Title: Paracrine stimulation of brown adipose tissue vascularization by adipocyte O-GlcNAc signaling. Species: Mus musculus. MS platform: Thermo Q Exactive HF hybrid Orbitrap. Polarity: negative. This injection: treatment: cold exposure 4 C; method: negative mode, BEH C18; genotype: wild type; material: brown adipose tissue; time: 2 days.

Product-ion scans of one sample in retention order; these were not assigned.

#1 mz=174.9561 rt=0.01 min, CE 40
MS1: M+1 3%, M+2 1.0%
#m/z	Rel. Int.
146.9613	100
118.9663	56
174.9561	7
78.0361	2
52.9851	2
80.0533	2
92.9497	2

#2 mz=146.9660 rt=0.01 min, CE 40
#m/z	Rel. Int.
61.9883	100
86.4764	4
55.2877	4
74.6410	4
78.8899	4
64.7205	3
52.0790	3

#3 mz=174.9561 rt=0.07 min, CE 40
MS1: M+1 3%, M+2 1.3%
#m/z	Rel. Int.
146.9613	100
118.9663	54
174.9563	8
72.0021	2
75.0601	2
63.0382	2
57.9075	2
81.8873	2

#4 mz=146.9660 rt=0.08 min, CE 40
#m/z	Rel. Int.
61.9883	100
120.2527	4
55.3297	4
89.3443	4
97.7910	4
137.6918	4
102.5615	4
120.9398	4

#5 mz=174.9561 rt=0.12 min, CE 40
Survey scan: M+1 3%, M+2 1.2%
#m/z	Rel. Int.
146.9613	100
118.9664	47
174.9562	6
93.0001	2
83.9541	2
75.9356	2

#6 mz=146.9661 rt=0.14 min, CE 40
#m/z	Rel. Int.
61.9883	100
118.9662	6
108.1393	3
125.8789	3

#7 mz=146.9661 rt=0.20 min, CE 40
#m/z	Rel. Int.
61.9883	100
91.0099	4
75.9071	4
118.9663	3
99.1042	3
86.8644	3

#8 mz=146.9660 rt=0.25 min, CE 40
#m/z	Rel. Int.
61.9883	100
101.2325	4
65.2033	3
92.3727	3
98.9740	3
68.3608	3
68.7180	3
67.4968	3
78.3646	3
87.0814	3

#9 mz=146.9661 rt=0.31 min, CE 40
#m/z	Rel. Int.
61.9883	100
118.9661	5
83.0335	3
73.9046	3
125.0921	3
100.9611	3

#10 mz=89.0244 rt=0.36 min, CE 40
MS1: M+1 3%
#m/z	Rel. Int.
89.0244	100
60.9931	5

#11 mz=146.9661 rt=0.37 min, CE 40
#m/z	Rel. Int.
61.9883	100
101.2274	4
67.7933	4
54.8400	4
63.0213	4
104.3259	3
50.3026	3
63.6631	3

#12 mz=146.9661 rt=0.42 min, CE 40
#m/z	Rel. Int.
61.9883	100
85.9261	4
59.1681	4
118.4657	3
59.7983	3
69.5132	3
97.8730	3

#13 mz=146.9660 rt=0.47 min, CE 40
#m/z	Rel. Int.
61.9883	100
118.9663	5
106.1015	4
120.1407	4

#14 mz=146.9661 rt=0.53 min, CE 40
#m/z	Rel. Int.
61.9882	100
118.9663	6
71.8764	5
125.9032	5
115.9902	4
53.9387	4
101.1078	4
96.0142	4

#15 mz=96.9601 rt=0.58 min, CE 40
#m/z	Rel. Int.
96.9601	100
78.9591	31
79.9574	6

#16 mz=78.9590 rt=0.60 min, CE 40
#m/z	Rel. Int.
78.9590	100

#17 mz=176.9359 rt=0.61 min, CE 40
#m/z	Rel. Int.
78.9590	100
158.9256	23
176.9361	16

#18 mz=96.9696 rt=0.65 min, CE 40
#m/z	Rel. Int.
78.9590	100
96.9696	12

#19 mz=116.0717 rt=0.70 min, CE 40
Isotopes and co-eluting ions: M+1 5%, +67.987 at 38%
#m/z	Rel. Int.
116.0718	100
82.9932	1

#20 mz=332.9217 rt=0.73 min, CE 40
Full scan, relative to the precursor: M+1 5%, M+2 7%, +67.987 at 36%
#m/z	Rel. Int.
112.9857	100
180.9731	7

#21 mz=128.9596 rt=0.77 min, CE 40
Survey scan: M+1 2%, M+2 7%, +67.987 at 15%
#m/z	Rel. Int.
71.9554	100
53.8812	99
59.8650	96
111.7879	93
78.7220	92
74.6990	90
114.1642	89
108.3797	88
59.5988	87
92.3932	83

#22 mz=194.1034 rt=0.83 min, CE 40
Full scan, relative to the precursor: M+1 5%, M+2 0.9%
#m/z	Rel. Int.
133.4585	100
81.9043	89
105.0572	83
59.2886	82
67.6811	76

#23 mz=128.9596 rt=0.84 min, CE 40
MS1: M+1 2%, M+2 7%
#m/z	Rel. Int.
104.2046	100
101.3197	97
56.0397	90
68.6631	88
85.8795	87
82.6870	87
56.6654	82

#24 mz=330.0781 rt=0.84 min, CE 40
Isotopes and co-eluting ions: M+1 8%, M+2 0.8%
#m/z	Rel. Int.
112.9857	100
68.9957	61
174.0630	1
253.9026	1
102.0601	1

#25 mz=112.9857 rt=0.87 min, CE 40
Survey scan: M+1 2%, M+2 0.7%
#m/z	Rel. Int.
68.9957	100
112.9858	4

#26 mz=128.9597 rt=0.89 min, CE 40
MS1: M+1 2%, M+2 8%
#m/z	Rel. Int.
82.1936	100
51.1972	96
113.6601	95
54.7717	91
55.5000	89
81.2870	88
69.2946	87
69.2697	84

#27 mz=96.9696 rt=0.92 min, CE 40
#m/z	Rel. Int.
78.9590	100
96.9696	13

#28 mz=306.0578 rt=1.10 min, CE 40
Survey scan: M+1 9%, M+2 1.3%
#m/z	Rel. Int.
61.9883	100

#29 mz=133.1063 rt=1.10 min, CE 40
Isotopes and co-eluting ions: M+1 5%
#m/z	Rel. Int.
133.1064	100
115.0039	6
71.0138	5
100.0948	2
98.1077	2

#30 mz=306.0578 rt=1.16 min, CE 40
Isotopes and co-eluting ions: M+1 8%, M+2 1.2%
#m/z	Rel. Int.
61.9883	100

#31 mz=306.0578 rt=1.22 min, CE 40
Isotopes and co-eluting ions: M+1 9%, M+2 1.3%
#m/z	Rel. Int.
61.9883	100
151.1067	1
161.5842	1
74.8387	1
221.1209	1
118.7793	1

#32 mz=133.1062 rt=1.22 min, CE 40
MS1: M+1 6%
#m/z	Rel. Int.
133.1064	100
115.0038	4
71.0137	2
57.0786	1
100.0538	1

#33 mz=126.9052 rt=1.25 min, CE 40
#m/z	Rel. Int.
126.9051	100
66.9452	2
70.0802	2
90.1153	2

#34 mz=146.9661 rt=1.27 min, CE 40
#m/z	Rel. Int.
61.9883	100
104.4473	6
70.1657	6
83.6022	6
51.9948	5
128.7829	5
92.4862	5
115.3865	5
72.6535	5
125.5651	5

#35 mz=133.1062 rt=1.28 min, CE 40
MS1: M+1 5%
#m/z	Rel. Int.
133.1063	100
115.0038	6
71.0137	4
96.1162	3
90.9385	3

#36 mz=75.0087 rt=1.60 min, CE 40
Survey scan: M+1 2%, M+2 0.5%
#m/z	Rel. Int.
75.0087	100
72.9931	5

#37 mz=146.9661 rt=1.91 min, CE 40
#m/z	Rel. Int.
61.9883	100
133.7553	5
79.1314	5
50.1429	5
89.9003	5
88.8448	4
118.9664	4
75.6474	4
64.3004	4
70.6464	4

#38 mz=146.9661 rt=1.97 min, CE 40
#m/z	Rel. Int.
61.9883	100
104.0127	4
52.9318	4
67.0146	4
74.9750	4

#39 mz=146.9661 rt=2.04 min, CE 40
#m/z	Rel. Int.
61.9883	100
53.9000	4
125.0982	4
118.9662	4
85.8879	4

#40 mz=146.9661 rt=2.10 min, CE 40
#m/z	Rel. Int.
61.9883	100
68.3790	5
82.2048	5
137.2477	4
74.8386	4
92.8625	4
144.9352	4
52.4998	4
100.4350	4

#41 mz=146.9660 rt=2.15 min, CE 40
#m/z	Rel. Int.
61.9883	100
127.1194	5
87.9996	4

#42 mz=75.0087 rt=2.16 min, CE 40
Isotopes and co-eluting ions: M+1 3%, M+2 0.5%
#m/z	Rel. Int.
75.0087	100
72.9930	7

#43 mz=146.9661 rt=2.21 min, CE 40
#m/z	Rel. Int.
61.9883	100
114.0087	4
91.8771	4
134.9342	3
72.0768	3

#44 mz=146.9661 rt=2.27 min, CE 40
#m/z	Rel. Int.
61.9883	100
84.3104	4
72.7025	4
115.1878	4
103.8790	4
83.2191	4
108.1827	4
80.6237	4
95.5196	4
54.5765	4

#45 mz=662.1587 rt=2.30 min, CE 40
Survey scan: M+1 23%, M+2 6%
#m/z	Rel. Int.
78.9590	100
662.1594	51
96.9696	18
389.0610	15
357.0896	9
309.0947	7
564.1804	5
275.1070	5
146.0823	5
128.0355	5

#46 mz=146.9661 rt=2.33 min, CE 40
#m/z	Rel. Int.
61.9883	100
122.0327	3
123.0858	3

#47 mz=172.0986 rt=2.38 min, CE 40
#m/z	Rel. Int.
155.0722	100
156.0755	92
74.0158	59
172.0987	57
160.9096	6
80.0861	6
132.0865	6
106.8474	5

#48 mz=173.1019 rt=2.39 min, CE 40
#m/z	Rel. Int.
156.0755	100
173.1020	58
74.0158	39
98.0789	3
155.0719	2

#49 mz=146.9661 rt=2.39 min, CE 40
#m/z	Rel. Int.
61.9883	100
50.0182	3
118.0692	3

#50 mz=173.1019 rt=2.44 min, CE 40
#m/z	Rel. Int.
156.0756	100
173.1020	56
74.0158	39
98.0789	4
155.0721	2

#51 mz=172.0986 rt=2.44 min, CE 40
#m/z	Rel. Int.
156.0756	100
155.0721	98
74.0158	71
172.0987	61
73.0124	9
86.9099	4
50.9860	4
109.9850	4

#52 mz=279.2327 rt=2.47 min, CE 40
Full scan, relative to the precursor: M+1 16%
#m/z	Rel. Int.
279.2328	100
146.1559	3
152.9741	3
74.6540	3

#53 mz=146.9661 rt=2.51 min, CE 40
#m/z	Rel. Int.
61.9883	100
118.9664	4
55.9560	4
115.0028	4

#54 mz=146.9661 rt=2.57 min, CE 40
#m/z	Rel. Int.
61.9883	100
50.7353	4
94.6845	3
77.5892	3
95.7023	3
65.1934	3
53.1960	3
54.8875	3

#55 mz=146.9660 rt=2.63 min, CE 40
#m/z	Rel. Int.
61.9883	100
88.1864	4
85.0682	4
90.9716	4
97.2810	4

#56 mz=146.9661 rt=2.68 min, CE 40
#m/z	Rel. Int.
61.9883	100
121.1658	3
73.0252	3
140.9741	3
141.5787	3
88.8044	3
59.5553	3
63.2930	3

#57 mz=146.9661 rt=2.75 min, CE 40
#m/z	Rel. Int.
61.9883	100
118.9668	4
76.0121	4
93.1182	4
91.8641	3

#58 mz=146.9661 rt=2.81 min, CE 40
#m/z	Rel. Int.
61.9883	100
118.9662	4
72.1140	4
135.3395	4
124.2607	4
85.7989	4
91.5224	4
90.7670	4
57.5740	3
74.8957	3

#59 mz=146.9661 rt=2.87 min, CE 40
#m/z	Rel. Int.
61.9883	100
65.0172	5
73.0083	5
67.8995	5
71.8756	4
82.0754	4

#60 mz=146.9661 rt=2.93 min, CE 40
#m/z	Rel. Int.
61.9883	100
71.8899	2
54.8518	2
78.2193	2
134.2477	2
113.0809	2
108.1515	2
54.3554	2
132.2357	2
98.7677	2
